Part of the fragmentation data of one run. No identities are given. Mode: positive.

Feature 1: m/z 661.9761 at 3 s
659.9821[999] 150.1279[130] 458.3394[130] 490.8346[125] 509.7167[121] 316.0910[116] 622.0101[116] 625.4114[116] 460.8140[97] 604.6284[97] 660.2097[88] 434.7231[77] 344.8319[75] 607.3769[70] 479.8516[61] 537.9924[61] 658.7939[53] 575.8040[50]

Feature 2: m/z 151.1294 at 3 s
135.1041[999] 151.1314[411] 134.0965[246] 136.1114[149] 120.0799[132] 131.9999[75] 142.9443[61] 133.0976[60] 113.9628[50] 112.0081[45] 124.9557[42] 136.0760[30] 145.9004[30]

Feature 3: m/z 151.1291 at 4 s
135.1042[999] 134.0964[272] 151.1319[213] 136.1087[165] 126.0035[70] 120.0823[56] 139.0333[52] 134.9384[50] 110.0076[49] 131.9997[45] 100.9547[43] 112.9537[42] 133.0861[40] 149.1954[39] 136.0574[31]

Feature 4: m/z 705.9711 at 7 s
644.0105[999] 602.0209[376] 705.9793[261] 645.0098[255] 689.0364[119] 562.0233[112] 357.8504[105] 286.9324[98] 297.9694[98] 225.9633[96] 688.0286[94] 492.7939[90] 455.9968[89] 604.0213[89] 704.0902[89] 685.9686[87] 657.9356[81] 438.8073[80] 665.9645[80] 107.9611[78] 339.9523[78] 615.0027[78] 667.9484[76] 253.8997[72] 311.9258[71] 491.9239[71] 392.0551[69] 617.9429[67] 503.9142[65] 598.4679[60] 658.1450[60] 519.0009[56] 603.0126[54] 692.0122[54] 689.9771[52] 357.1956[45]

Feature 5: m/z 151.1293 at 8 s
135.1042[999] 134.0968[410] 151.1311[291] 136.1089[177] 120.0800[146] 122.0953[47] 107.0730[41] 105.0662[39] 94.0683[38]

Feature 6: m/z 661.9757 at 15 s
659.9798[999] 641.0112[157] 602.0182[142] 594.9529[86] 370.1102[85] 180.9926[77] 371.9772[75] 477.9349[73] 614.8052[73] 508.5398[70] 589.8460[70] 512.9025[68] 563.9215[68] 582.0046[65] 651.5124[64] 483.0215[60] 563.0003[60] 585.7700[60] 320.9354[59] 407.8314[57] 283.9734[56] 550.9342[55] 574.2000[53] 582.8354[53] 622.0311[51] 660.4547[51] 341.2414[49] 583.2151[49] 423.1776[48] 331.9599[45] 511.1507[44] 553.9326[44] 462.8451[43] 540.0111[41] 613.0933[40] 652.8151[40]

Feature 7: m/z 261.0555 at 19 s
261.0573[999] 229.0325[154] 143.0345[91] 205.0218[85] 201.0343[79] 127.0375[76] 182.0356[72] 220.8615[71] 160.9504[70] 219.9396[70] 121.9878[68] 216.0228[68] 230.0320[68] 259.1173[68] 131.9884[67] 144.9570[67] 159.0021[67] 167.0131[67] 191.0343[66] 98.9846[65] 171.0287[65] 183.1004[65] 114.9441[64] 187.9991[62] 243.0497[62] 112.9874[59] 174.9709[58] 228.0591[58] 241.0299[58] 242.9836[58] 257.2434[58] 202.0378[57] 240.9774[57] 121.0860[55] 150.9530[55] 152.0676[55]

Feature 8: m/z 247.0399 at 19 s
247.0401[999] 200.0455[236] 245.1278[213] 119.0470[147] 229.0315[143] 185.0906[141] 225.9900[136] 158.0549[132] 131.0017[130] 156.0272[130] 217.1358[130] 131.9983[128] 183.0224[128] 147.0314[124] 155.0220[119] 206.0319[115] 244.9108[109] 176.9774[107] 192.0401[107] 202.0236[107] 206.9871[107] 207.0472[107] 194.0060[102] 112.9852[100] 174.9683[100] 245.0790[100] 110.9698[98] 220.9946[98] 143.9929[94] 177.0012[92] 144.9953[89] 156.9783[89] 181.0193[87] 158.9820[85] 143.0178[83] 186.9690[83]

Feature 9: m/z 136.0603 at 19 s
136.0609[999] 119.0362[222] 124.9889[102] 110.0332[99] 94.0384[89] 120.0938[82] 121.0913[78] 120.0305[72] 116.9478[68] 113.9945[53] 92.0190[37] 120.8540[35]

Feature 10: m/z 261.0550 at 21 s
261.0573[999] 229.0343[430] 197.0925[149] 187.1460[145] 132.9023[131] 186.9255[131] 145.9651[123] 171.0236[123] 222.9546[120] 217.0244[114] 196.9276[112] 212.9827[110] 190.9578[108] 128.9853[104] 174.9894[102] 204.0029[102] 259.1238[100] 201.0320[96] 253.9598[95] 238.9427[93] 243.0208[93] 142.9917[91] 202.9582[87] 195.9736[83] 235.9098[83] 239.9467[79] 145.9964[77] 187.0153[77] 259.0404[77] 217.9813[75] 162.9716[73] 217.9519[73] 257.2625[64] 216.9746[62] 146.9647[48]

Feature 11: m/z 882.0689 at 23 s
261.0573[999] 262.0609[208] 229.0318[102] 201.0410[80] 243.0469[66] 646.0067[63] 497.5009[53] 429.4890[46] 694.4481[46] 257.1025[45] 196.9946[42] 659.9478[42] 622.0373[41] 393.9445[40] 258.0990[39] 621.4946[38] 645.0121[38] 139.0402[36] 685.9621[36] 174.0349[36] 453.8672[36] 644.0106[36] 193.0038[35] 261.1073[35] 531.2225[34] 259.0427[32] 517.9761[32] 643.9360[31] 648.7275[31] 586.9743[31] 663.1932[31] 673.7571[31]

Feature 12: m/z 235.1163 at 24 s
235.1180[999] 110.0721[192] 217.1073[95] 137.0716[73] 154.0757[73] 193.0121[73] 122.0713[54] 142.0175[51] 93.0451[48] 152.9844[47] 162.1008[46] 220.9561[46] 148.9570[45] 175.0261[42] 143.9953[41] 207.1242[41] 121.0425[39] 173.9824[38] 94.0441[38] 138.0665[37] 166.0577[36] 195.9122[36] 208.1167[36] 137.0432[35] 190.0951[35] 158.9920[34] 194.9385[34] 174.9893[33] 168.9968[32] 124.9888[32] 189.0264[32] 192.9399[32] 227.9628[32] 157.1204[30] 185.0472[30] 151.0337[29]

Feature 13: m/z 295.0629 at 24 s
159.0265[999] 239.2349[138] 257.2469[134] 210.9977[121] 215.0206[104] 255.7484[101] 285.0406[96] 250.9966[94] 273.0332[90] 265.2593[86] 182.9604[85] 203.0120[82] 119.0839[80] 160.0426[79] 206.0489[79] 234.0944[79] 236.9961[77] 201.9613[75] 214.9156[75] 247.2463[75] 215.9789[74] 255.9044[74] 160.9882[72] 232.9782[72] 237.9854[72] 162.0379[71] 168.9683[71] 165.0078[69] 293.2061[69] 164.9874[64] 191.0237[64] 159.1601[63] 198.9211[61] 154.9526[60] 225.0455[60] 228.9525[57]

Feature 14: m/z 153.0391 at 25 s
153.0406[999] 136.0156[589] 151.1303[554] 110.0358[347] 136.1095[220] 120.0763[138] 107.0736[127] 143.0416[121] 151.0796[117] 135.0982[116] 150.1277[104] 134.0601[99] 150.0740[99] 137.0177[89] 106.0649[88] 132.9964[80] 136.0763[69] 137.1132[61] 134.0958[45] 135.0632[45]

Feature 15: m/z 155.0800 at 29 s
155.0813[999] 144.0120[114] 118.9189[111] 116.9306[102] 131.0823[94] 127.0847[86] 136.0739[86] 114.0391[83] 129.0260[83] 137.0689[81] 153.1346[80] 123.0550[73] 111.0348[70] 130.0316[63]

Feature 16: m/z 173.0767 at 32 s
173.0782[999] 132.0022[176] 165.0053[141] 152.0652[128] 109.1055[124] 127.0779[120] 150.0173[120] 148.0209[107] 111.0138[105] 155.0889[96] 101.9468[86] 133.9713[83] 136.9850[81] 131.0025[79] 132.9023[77] 131.9244[66] 112.9556[49]

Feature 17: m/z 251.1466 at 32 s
251.1471[999] 110.0710[265] 206.9899[132] 229.1243[132] 166.0589[116] 167.0620[115] 188.9663[111] 178.1416[107] 143.9523[104] 223.1589[100] 165.0028[98] 183.0062[98] 209.0423[95] 227.0144[95] 234.1219[90] 229.0791[86] 148.0596[82] 180.8827[82] 194.9319[81] 111.0558[75] 164.9721[75] 137.0642[73] 186.9445[73] 249.1775[73] 183.1004[72] 201.0178[72] 210.0448[70] 226.9574[68] 170.9663[64] 203.9404[64] 211.0007[64] 233.2153[64] 230.9595[57] 207.0443[55] 229.0068[45] 141.0232[43]

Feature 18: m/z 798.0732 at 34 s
177.0626[999] 644.0103[371] 622.0311[133] 645.0139[133] 157.0705[106] 556.5489[106] 425.0746[102] 485.5175[100] 175.0867[94] 178.0651[87] 177.0303[85] 445.1456[85] 582.0104[85] 337.2639[80] 640.9446[78] 522.3427[77] 565.8177[77] 546.9189[75] 721.9558[73] 585.9622[71] 750.0197[71] 310.9947[70] 254.9629[68] 574.9723[66] 723.9786[65] 659.9734[61] 179.0166[60] 644.9768[58] 705.9807[58] 677.9846[54] 708.0081[54] 757.9163[53] 755.0972[51] 177.8734[46] 179.1337[43] 648.9556[43]

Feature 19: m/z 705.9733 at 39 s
644.0107[999] 645.0135[264] 602.0239[182] 705.9835[178] 248.9826[143] 602.1827[127] 552.3965[121] 539.2800[116] 575.9747[116] 640.8134[114] 540.9774[108] 301.0792[106] 333.9605[100] 603.0181[100] 86.9049[98] 509.1047[98] 613.0490[98] 519.9209[96] 247.9912[94] 544.4037[94] 534.0378[92] 421.2509[90] 455.9852[90] 502.9668[88] 477.9647[86] 493.9735[86] 418.9788[84] 538.0328[82] 267.9141[76] 500.9558[76] 552.0505[76] 685.9514[76] 207.0729[74] 530.9976[74] 649.5588[74] 704.0206[74]

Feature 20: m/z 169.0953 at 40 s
169.0968[999] 121.0821[165] 116.9887[67] 160.0376[63] 138.0609[62] 151.0358[62] 98.0613[61] 149.9814[60] 122.0855[58] 114.0369[56] 139.0871[54] 139.0026[51] 139.1223[50] 154.0744[50] 104.0596[49] 124.0782[45] 142.1053[45] 153.0632[45] 117.0425[43] 167.0826[41] 120.0785[40] 149.0250[40] 103.0555[39] 141.0964[38] 152.0676[37] 107.0528[37] 116.9306[37] 154.9154[23]

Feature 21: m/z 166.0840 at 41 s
120.0807[999] 103.0539[373] 166.0864[149] 121.0829[85] 164.1398[66] 104.0562[50] 123.0907[49] 149.0576[44] 105.0731[43] 131.0454[43] 107.0478[32] 94.0654[31]

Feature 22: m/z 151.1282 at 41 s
135.1034[999] 134.0954[627] 151.1306[464] 136.1060[168] 134.9405[156] 120.0796[146] 131.0503[103] 103.0550[80] 131.9998[77] 139.0683[76] 149.1149[74] 132.0776[70] 133.0055[51] 137.1714[43]

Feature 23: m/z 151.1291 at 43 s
135.1034[999] 134.0966[483] 120.0815[238] 136.1077[219] 151.1289[215] 91.0574[63] 107.0715[58] 110.0346[58] 122.0932[57] 133.0353[52] 106.0699[52] 117.0705[52] 92.0476[51] 88.9615[50] 116.9262[50] 132.0043[45] 137.0572[43] 126.1217[36] 132.0821[36] 121.8492[32] 105.0649[31] 109.0888[31]

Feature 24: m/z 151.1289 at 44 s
135.1047[999] 134.0961[591] 151.1329[256] 136.1081[223] 120.0816[122] 132.0019[109] 132.0844[88] 106.0074[75] 104.0068[70] 122.0251[70] 108.0788[65] 139.0612[62] 73.0613[56] 135.0538[52] 107.0715[51] 137.1830[46] 148.1129[41] 108.9911[37] 116.9306[36] 106.0689[36] 136.1547[31]

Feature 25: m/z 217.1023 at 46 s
217.1034[999] 105.0017[95] 148.9570[88] 116.9263[85] 174.9893[83] 122.1108[82] 176.9694[82] 146.9936[80] 129.9567[79] 187.1268[77] 139.0706[76] 154.9897[73] 202.0829[58] 202.9808[53] 169.0951[52] 107.9093[50] 124.1070[49] 212.1672[38] 128.9852[36]

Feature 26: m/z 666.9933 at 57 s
622.0270[999] 480.9017[156] 510.9069[135] 407.2281[129] 435.5192[120] 651.8839[118] 579.8738[113] 555.3472[107] 611.4877[106] 562.8436[100] 402.1116[95] 411.0685[95] 623.0409[93] 453.8924[91] 620.7650[86] 640.9946[86] 504.9146[82] 622.5762[82] 380.2284[80] 551.9007[80] 393.9759[76] 510.8080[75] 224.9827[71] 663.9874[69] 332.9428[62] 527.1247[62] 623.0978[62] 603.0473[55] 626.4307[49] 622.2932[45]

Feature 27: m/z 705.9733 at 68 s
644.0101[999] 705.9733[379] 602.0153[161] 645.0113[149] 482.9025[110] 107.9733[109] 413.9788[102] 549.4393[102] 540.0110[97] 642.0077[97] 562.0222[94] 416.9076[93] 441.3072[93] 579.8497[91] 637.9597[89] 400.4928[86] 646.0106[76] 455.0335[73] 351.1909[71] 527.7873[71] 603.0178[71] 330.9122[70] 499.0687[70] 407.8789[68] 412.3809[68] 561.9892[68] 586.1158[68] 642.6028[68] 351.2916[65] 625.3949[65] 352.0230[63] 366.1345[63] 430.0333[63] 386.9756[62] 684.4611[62] 233.0024[60]

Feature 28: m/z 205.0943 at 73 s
188.0697[999] 146.0609[583] 143.0726[261] 118.0642[222] 142.0667[217] 144.0793[190] 205.0971[184] 132.0815[179] 147.0623[165] 170.0601[146] 189.0747[141] 115.0657[104] 167.0336[101] 160.0684[90] 117.0602[86] 171.1178[86] 202.8928[85] 145.0839[83] 119.0708[79] 131.0662[72] 145.9258[72] 131.0457[71] 153.0976[65] 170.9661[60] 143.0415[59] 157.0654[59] 179.1176[59] 184.9496[57] 130.0656[52] 141.0585[52] 144.9377[50] 144.0477[44] 171.0000[34]

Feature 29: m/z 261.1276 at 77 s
261.1301[999] 231.0742[126] 180.9039[124] 145.8976[117] 215.9875[117] 198.9068[113] 144.9879[102] 226.9061[97] 237.0204[97] 259.1554[91] 139.0165[89] 226.9301[89] 219.1078[85] 144.9496[80] 161.1320[80] 236.8856[67] 212.9621[63] 211.1450[59] 205.1527[50]

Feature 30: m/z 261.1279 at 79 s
261.1283[999] 168.9759[142] 257.0898[134] 220.9321[90] 139.0071[70] 130.0610[68] 196.9189[68] 259.0176[66] 150.9381[64] 181.8527[56]

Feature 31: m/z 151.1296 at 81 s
135.1051[999] 132.0031[389] 151.1291[387] 134.0965[255] 136.1081[249] 118.9643[103] 107.0797[99] 120.0789[95] 110.0094[89] 118.0674[77]

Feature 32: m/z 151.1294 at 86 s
135.1048[999] 134.0959[686] 151.1320[260] 120.0828[112] 131.9289[107] 136.1100[107] 108.9932[94] 131.9994[94] 134.1325[89] 121.0822[84] 110.0095[80] 109.0846[77] 149.0249[71]

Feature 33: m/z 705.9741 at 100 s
644.0084[999] 705.9813[362] 645.0161[287] 601.9915[236] 520.0114[175] 318.0143[169] 665.9477[167] 646.0361[138] 417.8916[134] 456.0047[134] 602.0228[134] 398.9847[132] 256.9367[110] 515.4197[110] 592.8129[104] 408.9527[102] 464.1254[102] 538.0602[102] 666.9804[102] 607.4635[96] 611.4678[96] 371.9688[94] 625.9574[94] 645.3907[94] 554.0159[92] 645.9727[90] 517.9938[87] 642.2144[87] 333.1715[85] 477.9949[85] 557.1542[83] 603.0118[83] 640.9944[83] 583.0251[81] 644.0869[79] 647.6730[77]

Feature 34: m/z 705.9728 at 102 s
644.0072[999] 705.9794[320] 645.0099[178] 602.0263[122] 660.4943[118] 403.8693[114] 433.8966[106] 330.9556[99] 531.0614[90] 407.4730[88] 617.8773[88] 683.5814[87] 685.9979[87] 501.0001[85] 540.0054[85] 657.9700[85] 571.9739[84] 617.9565[84] 637.9747[84] 581.9948[82] 448.0134[80] 423.3897[74] 394.3116[71] 449.9575[71] 603.7119[71] 646.0734[66] 661.7839[63] 673.8029[63] 685.9614[63] 416.9319[62] 583.0170[62] 603.0394[62] 643.8950[62] 496.9146[60] 535.9852[60] 235.0025[58]

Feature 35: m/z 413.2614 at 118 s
219.1091[999] 237.1205[311] 413.2622[300] 281.0792[166] 236.9285[155] 385.1455[150] 159.0822[148] 133.0146[129] 317.0993[127] 337.2629[127] 342.1458[127] 342.1053[125] 234.1125[122] 261.1167[122] 335.0741[122] 343.1094[120] 343.2105[120] 347.1187[120] 372.9444[120] 140.9214[118] 174.9102[118] 201.0825[113] 299.0945[113] 215.0846[106] 220.1177[106] 345.1637[106] 290.1163[104] 325.1163[104] 283.1015[102] 289.1104[102] 340.7153[102] 222.8622[97] 223.0230[95] 267.0839[95] 388.2818[92] 218.9076[90]

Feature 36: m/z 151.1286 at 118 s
135.1037[999] 134.0967[631] 120.0807[199] 151.1321[187] 129.0145[130] 90.9776[124] 118.0652[124] 119.0512[120] 132.0047[114] 136.1069[114] 121.0793[102] 111.0116[94] 109.0534[92] 94.0614[90]

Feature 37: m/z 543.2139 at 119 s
283.1048[999] 363.0872[405] 335.0916[381] 317.0812[253] 299.0729[250] 345.0746[248] 256.0220[181] 280.0925[165] 284.1056[157] 507.4983[157] 320.0869[155] 197.1230[153] 225.0961[150] 495.1949[150] 351.0157[145] 340.0691[138] 365.0916[138] 501.0894[134] 523.3526[134] 300.0666[129] 348.3176[129] 349.1163[129] 238.1156[124] 318.0812[124] 274.9734[119] 349.0608[119] 364.0811[117] 513.3796[117] 219.1109[112] 456.8397[112] 489.4895[112] 497.0346[112] 443.1153[105] 451.3392[105] 266.9799[102] 336.0926[100]

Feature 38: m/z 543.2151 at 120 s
283.1037[999] 284.1091[206] 317.0793[130] 345.0735[123] 363.0806[100] 364.0850[90] 238.0389[71] 335.0912[66] 281.0930[63] 513.1948[63] 216.9129[58] 349.0603[58] 350.0954[58] 337.0920[57] 325.2349[56] 370.1595[55] 353.0434[54] 452.5409[54] 521.1287[54] 346.0831[53] 455.0847[53] 541.0793[53] 413.1817[51] 454.1045[50] 285.1111[49] 178.0485[48] 303.1790[48] 347.2896[48] 382.1130[48] 303.0543[47] 299.0641[46] 281.1428[45] 300.0744[45] 261.1201[43] 299.0729[42] 318.0855[42]

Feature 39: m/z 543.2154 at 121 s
283.1048[999] 345.0731[139] 284.1080[125] 382.0158[113] 468.1389[106] 280.0927[95] 338.1122[88] 395.8863[88] 506.2573[88] 317.0782[82] 284.1441[79] 283.1654[78] 363.0819[75] 364.0927[72] 226.9903[70] 463.0844[65] 220.8170[60] 299.0738[59] 333.0555[59] 209.9006[56] 514.1151[54] 335.0817[53] 541.2970[51] 501.2054[48] 285.1078[47] 475.2449[45] 501.0851[45] 541.2229[44] 284.7114[35] 513.2084[34]

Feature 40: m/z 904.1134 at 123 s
644.0122[999] 645.0075[318] 283.1086[142] 497.1767[84] 284.1165[80] 466.9769[80] 285.1125[79] 299.0692[76] 646.3621[69] 695.6597[66] 568.4527[62] 336.0988[61] 475.9826[61] 552.0458[60] 691.0643[60] 816.5035[60] 829.9797[55] 760.3231[54] 623.7289[53] 642.9765[51] 197.0923[50] 620.7453[50] 859.9047[50] 300.9341[49] 646.0118[49] 705.1246[47] 763.3004[45] 646.7973[42] 678.5437[42] 637.9952[34] 649.1936[32]

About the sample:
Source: Streptococcus mitis
Mass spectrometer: maXis
Material: biofilm extract
Title: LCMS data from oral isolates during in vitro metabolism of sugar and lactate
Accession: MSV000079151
